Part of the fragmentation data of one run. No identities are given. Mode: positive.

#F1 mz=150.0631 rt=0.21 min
|| peak_mz || rel_int (%) ||
|| 68.983 || 19 ||
|| 82.014 || 19 ||
|| 86.993 || 91 ||
|| 100.024 || 25 ||
|| 105.003 || 100 ||
|| 105.037 || 35 ||
|| 106.005 || 19 ||
|| 110.009 || 24 ||
|| 118.035 || 15 ||
|| 123.015 || 40 ||
|| 124.015 || 21 ||
|| 128.020 || 52 ||
|| 138.041 || 11 ||
|| 146.029 || 41 ||

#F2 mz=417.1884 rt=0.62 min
|| peak_mz || rel_int (%) ||
|| 146.096 || 8 ||
|| 147.104 || 7 ||
|| 148.112 || 100 ||
|| 149.115 || 10 ||
|| 164.108 || 12 ||
|| 175.123 || 17 ||
|| 176.108 || 34 ||
|| 191.118 || 9 ||
|| 192.102 || 8 ||
|| 215.058 || 9 ||
|| 276.076 || 8 ||
|| 315.131 || 9 ||
|| 363.158 || 10 ||
|| 381.168 || 11 ||

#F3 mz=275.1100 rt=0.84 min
|| peak_mz || rel_int (%) ||
|| 159.033 || 6 ||
|| 187.029 || 8 ||
|| 189.045 || 10 ||
|| 198.933 || 12 ||
|| 205.041 || 11 ||
|| 207.054 || 13 ||
|| 216.941 || 16 ||
|| 231.051 || 10 ||
|| 234.952 || 100 ||
|| 235.952 || 10 ||
|| 236.949 || 7 ||
|| 252.963 || 28 ||
|| 259.115 || 9 ||
|| 275.112 || 26 ||

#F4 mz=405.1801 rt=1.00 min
|| peak_mz || rel_int (%) ||
|| 171.086 || 3 ||
|| 181.053 || 9 ||
|| 199.065 || 46 ||
|| 200.071 || 4 ||
|| 215.060 || 3 ||
|| 217.076 || 100 ||
|| 218.079 || 7 ||
|| 227.060 || 9 ||
|| 235.086 || 34 ||
|| 245.071 || 74 ||
|| 246.074 || 7 ||
|| 263.081 || 37 ||
|| 264.083 || 4 ||
|| 341.165 || 4 ||

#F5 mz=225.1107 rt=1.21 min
|| peak_mz || rel_int (%) ||
|| 107.051 || 8 ||
|| 121.064 || 19 ||
|| 123.044 || 40 ||
|| 134.096 || 12 ||
|| 148.113 || 8 ||
|| 149.060 || 100 ||
|| 156.976 || 20 ||
|| 163.077 || 11 ||
|| 166.123 || 16 ||
|| 174.986 || 57 ||
|| 184.969 || 31 ||
|| 201.046 || 9 ||
|| 223.093 || 8 ||
|| 225.108 || 15 ||

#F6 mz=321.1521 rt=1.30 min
|| peak_mz || rel_int (%) ||
|| 84.079 || 4 ||
|| 105.032 || 4 ||
|| 123.045 || 4 ||
|| 144.081 || 10 ||
|| 164.108 || 4 ||
|| 217.078 || 5 ||
|| 229.099 || 6 ||
|| 230.932 || 4 ||
|| 265.194 || 5 ||
|| 303.012 || 6 ||
|| 303.142 || 100 ||
|| 304.145 || 19 ||
|| 319.137 || 9 ||
|| 321.153 || 33 ||

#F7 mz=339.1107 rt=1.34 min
|| peak_mz || rel_int (%) ||
|| 105.034 || 10 ||
|| 163.075 || 5 ||
|| 181.085 || 16 ||
|| 183.102 || 23 ||
|| 201.042 || 7 ||
|| 219.054 || 6 ||
|| 233.071 || 6 ||
|| 258.964 || 19 ||
|| 290.900 || 7 ||
|| 303.048 || 10 ||
|| 321.019 || 6 ||
|| 337.106 || 100 ||
|| 337.176 || 7 ||
|| 337.207 || 6 ||

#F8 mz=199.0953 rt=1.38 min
|| peak_mz || rel_int (%) ||
|| 105.033 || 8 ||
|| 106.992 || 16 ||
|| 116.978 || 11 ||
|| 117.037 || 8 ||
|| 125.003 || 16 ||
|| 138.965 || 17 ||
|| 140.959 || 12 ||
|| 156.974 || 33 ||
|| 158.970 || 17 ||
|| 174.983 || 100 ||
|| 175.982 || 12 ||
|| 176.982 || 78 ||
|| 192.992 || 15 ||
|| 194.992 || 38 ||

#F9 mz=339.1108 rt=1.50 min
|| peak_mz || rel_int (%) ||
|| 98.976 || 6 ||
|| 105.033 || 11 ||
|| 139.045 || 7 ||
|| 144.994 || 5 ||
|| 163.076 || 10 ||
|| 183.098 || 6 ||
|| 198.998 || 6 ||
|| 233.969 || 6 ||
|| 258.964 || 14 ||
|| 276.976 || 5 ||
|| 303.046 || 8 ||
|| 308.910 || 8 ||
|| 337.106 || 100 ||
|| 337.160 || 5 ||

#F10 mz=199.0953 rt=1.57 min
|| peak_mz || rel_int (%) ||
|| 107.050 || 9 ||
|| 116.980 || 7 ||
|| 120.952 || 8 ||
|| 124.998 || 7 ||
|| 138.965 || 13 ||
|| 140.961 || 16 ||
|| 156.975 || 30 ||
|| 158.972 || 21 ||
|| 173.999 || 10 ||
|| 174.984 || 100 ||
|| 175.982 || 14 ||
|| 176.981 || 53 ||
|| 192.984 || 10 ||
|| 194.992 || 37 ||

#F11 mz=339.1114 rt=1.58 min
|| peak_mz || rel_int (%) ||
|| 105.034 || 6 ||
|| 144.081 || 5 ||
|| 163.076 || 9 ||
|| 169.052 || 6 ||
|| 174.982 || 4 ||
|| 181.053 || 6 ||
|| 183.031 || 4 ||
|| 245.033 || 5 ||
|| 257.066 || 8 ||
|| 258.963 || 18 ||
|| 276.976 || 6 ||
|| 279.048 || 5 ||
|| 303.048 || 7 ||
|| 337.105 || 100 ||

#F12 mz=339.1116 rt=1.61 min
|| peak_mz || rel_int (%) ||
|| 105.034 || 12 ||
|| 163.077 || 13 ||
|| 169.050 || 6 ||
|| 181.049 || 10 ||
|| 203.027 || 7 ||
|| 215.021 || 7 ||
|| 233.976 || 9 ||
|| 257.070 || 8 ||
|| 258.965 || 15 ||
|| 276.975 || 6 ||
|| 279.050 || 6 ||
|| 303.047 || 15 ||
|| 337.106 || 100 ||
|| 339.111 || 12 ||

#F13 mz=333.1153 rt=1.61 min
|| peak_mz || rel_int (%) ||
|| 105.033 || 33 ||
|| 107.051 || 7 ||
|| 139.038 || 8 ||
|| 149.060 || 100 ||
|| 150.063 || 14 ||
|| 167.068 || 9 ||
|| 215.021 || 9 ||
|| 239.058 || 9 ||
|| 250.944 || 9 ||
|| 257.067 || 9 ||
|| 275.109 || 24 ||
|| 282.030 || 11 ||
|| 294.914 || 7 ||
|| 333.116 || 67 ||

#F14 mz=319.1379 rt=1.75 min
|| peak_mz || rel_int (%) ||
|| 98.978 || 7 ||
|| 107.046 || 8 ||
|| 149.058 || 10 ||
|| 150.073 || 9 ||
|| 199.034 || 12 ||
|| 217.040 || 35 ||
|| 231.081 || 9 ||
|| 235.052 || 20 ||
|| 248.942 || 9 ||
|| 259.123 || 7 ||
|| 261.131 || 19 ||
|| 277.129 || 10 ||
|| 303.143 || 66 ||
|| 319.136 || 100 ||

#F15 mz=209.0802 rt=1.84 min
|| peak_mz || rel_int (%) ||
|| 84.959 || 14 ||
|| 95.050 || 15 ||
|| 105.035 || 41 ||
|| 107.050 || 14 ||
|| 120.954 || 12 ||
|| 121.064 || 23 ||
|| 123.042 || 24 ||
|| 138.965 || 18 ||
|| 149.060 || 66 ||
|| 156.975 || 34 ||
|| 174.985 || 100 ||
|| 176.982 || 12 ||
|| 184.970 || 32 ||
|| 193.137 || 17 ||

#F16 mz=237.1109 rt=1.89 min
|| peak_mz || rel_int (%) ||
|| 84.959 || 10 ||
|| 105.033 || 9 ||
|| 107.049 || 13 ||
|| 147.013 || 19 ||
|| 165.022 || 20 ||
|| 179.002 || 15 ||
|| 183.033 || 31 ||
|| 197.011 || 12 ||
|| 198.931 || 11 ||
|| 201.045 || 25 ||
|| 215.027 || 10 ||
|| 216.942 || 14 ||
|| 219.054 || 15 ||
|| 234.952 || 100 ||

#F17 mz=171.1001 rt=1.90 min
|| peak_mz || rel_int (%) ||
|| 68.997 || 9 ||
|| 84.960 || 6 ||
|| 97.968 || 4 ||
|| 98.035 || 5 ||
|| 98.974 || 4 ||
|| 107.050 || 7 ||
|| 109.027 || 5 ||
|| 111.008 || 100 ||
|| 112.011 || 4 ||
|| 124.076 || 7 ||
|| 126.031 || 29 ||
|| 127.035 || 8 ||
|| 141.055 || 34 ||
|| 142.062 || 5 ||

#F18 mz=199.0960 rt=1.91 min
|| peak_mz || rel_int (%) ||
|| 84.961 || 11 ||
|| 105.040 || 11 ||
|| 106.992 || 12 ||
|| 107.050 || 22 ||
|| 125.002 || 10 ||
|| 138.963 || 14 ||
|| 140.962 || 13 ||
|| 154.030 || 9 ||
|| 156.973 || 35 ||
|| 158.971 || 19 ||
|| 174.983 || 100 ||
|| 176.979 || 49 ||
|| 194.993 || 27 ||
|| 197.009 || 9 ||

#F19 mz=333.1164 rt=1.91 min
|| peak_mz || rel_int (%) ||
|| 105.034 || 38 ||
|| 107.048 || 17 ||
|| 149.060 || 100 ||
|| 150.064 || 20 ||
|| 167.071 || 17 ||
|| 201.046 || 15 ||
|| 217.043 || 19 ||
|| 219.055 || 11 ||
|| 243.019 || 14 ||
|| 261.028 || 50 ||
|| 263.018 || 17 ||
|| 275.111 || 24 ||
|| 281.030 || 26 ||
|| 333.117 || 73 ||

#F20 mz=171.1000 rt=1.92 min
|| peak_mz || rel_int (%) ||
|| 56.965 || 5 ||
|| 68.997 || 17 ||
|| 84.961 || 9 ||
|| 97.030 || 7 ||
|| 107.054 || 6 ||
|| 109.028 || 6 ||
|| 111.008 || 100 ||
|| 112.010 || 9 ||
|| 122.022 || 6 ||
|| 124.078 || 10 ||
|| 126.032 || 29 ||
|| 127.033 || 7 ||
|| 141.056 || 27 ||
|| 142.057 || 6 ||

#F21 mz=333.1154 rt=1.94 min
|| peak_mz || rel_int (%) ||
|| 105.034 || 36 ||
|| 107.050 || 16 ||
|| 137.061 || 24 ||
|| 149.061 || 100 ||
|| 150.064 || 16 ||
|| 167.071 || 16 ||
|| 225.008 || 13 ||
|| 243.017 || 15 ||
|| 261.029 || 39 ||
|| 263.016 || 20 ||
|| 275.111 || 34 ||
|| 281.026 || 22 ||
|| 283.051 || 13 ||
|| 333.117 || 61 ||

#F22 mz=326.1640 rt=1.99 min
|| peak_mz || rel_int (%) ||
|| 107.049 || 17 ||
|| 108.050 || 6 ||
|| 127.038 || 5 ||
|| 148.062 || 39 ||
|| 151.038 || 10 ||
|| 185.016 || 6 ||
|| 201.045 || 7 ||
|| 220.120 || 100 ||
|| 221.123 || 11 ||
|| 229.078 || 5 ||
|| 257.069 || 8 ||
|| 267.159 || 5 ||
|| 307.129 || 6 ||
|| 326.160 || 27 ||

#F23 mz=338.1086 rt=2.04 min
|| peak_mz || rel_int (%) ||
|| 114.101 || 7 ||
|| 149.058 || 7 ||
|| 167.071 || 100 ||
|| 168.074 || 8 ||
|| 185.049 || 7 ||
|| 203.059 || 13 ||
|| 209.081 || 19 ||
|| 221.070 || 12 ||
|| 258.964 || 10 ||
|| 280.157 || 22 ||
|| 281.158 || 7 ||
|| 294.919 || 12 ||
|| 312.932 || 9 ||
|| 338.112 || 35 ||

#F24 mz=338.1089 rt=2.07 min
|| peak_mz || rel_int (%) ||
|| 72.081 || 7 ||
|| 167.071 || 100 ||
|| 168.073 || 9 ||
|| 203.059 || 13 ||
|| 208.098 || 6 ||
|| 209.081 || 21 ||
|| 221.075 || 9 ||
|| 258.965 || 12 ||
|| 260.965 || 6 ||
|| 280.154 || 32 ||
|| 294.919 || 20 ||
|| 312.930 || 9 ||
|| 322.175 || 9 ||
|| 338.109 || 21 ||

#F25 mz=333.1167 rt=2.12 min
|| peak_mz || rel_int (%) ||
|| 105.033 || 21 ||
|| 137.059 || 16 ||
|| 149.061 || 53 ||
|| 150.063 || 14 ||
|| 167.069 || 12 ||
|| 185.050 || 13 ||
|| 203.061 || 24 ||
|| 221.070 || 34 ||
|| 250.939 || 10 ||
|| 265.038 || 7 ||
|| 275.111 || 37 ||
|| 283.051 || 12 ||
|| 294.919 || 7 ||
|| 333.118 || 100 ||

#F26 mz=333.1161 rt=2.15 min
|| peak_mz || rel_int (%) ||
|| 105.034 || 14 ||
|| 137.061 || 14 ||
|| 149.061 || 43 ||
|| 167.071 || 15 ||
|| 169.076 || 6 ||
|| 185.050 || 5 ||
|| 203.058 || 24 ||
|| 221.071 || 17 ||
|| 265.042 || 10 ||
|| 275.112 || 37 ||
|| 276.116 || 6 ||
|| 283.048 || 6 ||
|| 294.920 || 5 ||
|| 333.117 || 100 ||

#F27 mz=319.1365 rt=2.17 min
|| peak_mz || rel_int (%) ||
|| 84.960 || 4 ||
|| 102.092 || 8 ||
|| 103.096 || 4 ||
|| 149.060 || 6 ||
|| 150.062 || 4 ||
|| 217.038 || 9 ||
|| 221.068 || 7 ||
|| 235.051 || 5 ||
|| 259.051 || 8 ||
|| 259.113 || 7 ||
|| 261.133 || 22 ||
|| 283.052 || 5 ||
|| 303.142 || 34 ||
|| 319.137 || 100 ||

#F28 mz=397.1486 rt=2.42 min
|| peak_mz || rel_int (%) ||
|| 149.061 || 17 ||
|| 167.071 || 9 ||
|| 179.004 || 8 ||
|| 185.045 || 8 ||
|| 185.082 || 14 ||
|| 197.014 || 7 ||
|| 215.027 || 8 ||
|| 234.087 || 27 ||
|| 235.092 || 19 ||
|| 337.105 || 28 ||
|| 338.109 || 10 ||
|| 395.191 || 7 ||
|| 395.252 || 9 ||
|| 397.149 || 100 ||

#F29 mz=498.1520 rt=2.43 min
|| peak_mz || rel_int (%) ||
|| 115.040 || 8 ||
|| 153.056 || 26 ||
|| 154.062 || 8 ||
|| 167.071 || 8 ||
|| 170.058 || 9 ||
|| 185.082 || 100 ||
|| 209.082 || 10 ||
|| 227.093 || 8 ||
|| 251.126 || 31 ||
|| 259.065 || 8 ||
|| 268.073 || 8 ||
|| 281.139 || 10 ||
|| 283.152 || 11 ||
|| 317.085 || 12 ||

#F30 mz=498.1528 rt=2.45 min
|| peak_mz || rel_int (%) ||
|| 115.039 || 6 ||
|| 153.055 || 18 ||
|| 170.058 || 7 ||
|| 185.082 || 100 ||
|| 186.084 || 8 ||
|| 209.081 || 8 ||
|| 227.094 || 8 ||
|| 251.126 || 18 ||
|| 259.066 || 6 ||
|| 267.119 || 6 ||
|| 281.139 || 6 ||
|| 283.153 || 8 ||
|| 317.087 || 12 ||
|| 403.090 || 6 ||

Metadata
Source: Homo sapiens
MS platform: impact
Run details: material: feces; method: C18 reverse phase, positive ESI, Bruker Maxis Impact; clinical group: healthy; extract: methanol-water (1:1)
Dataset: SEED Grants - - Fecal
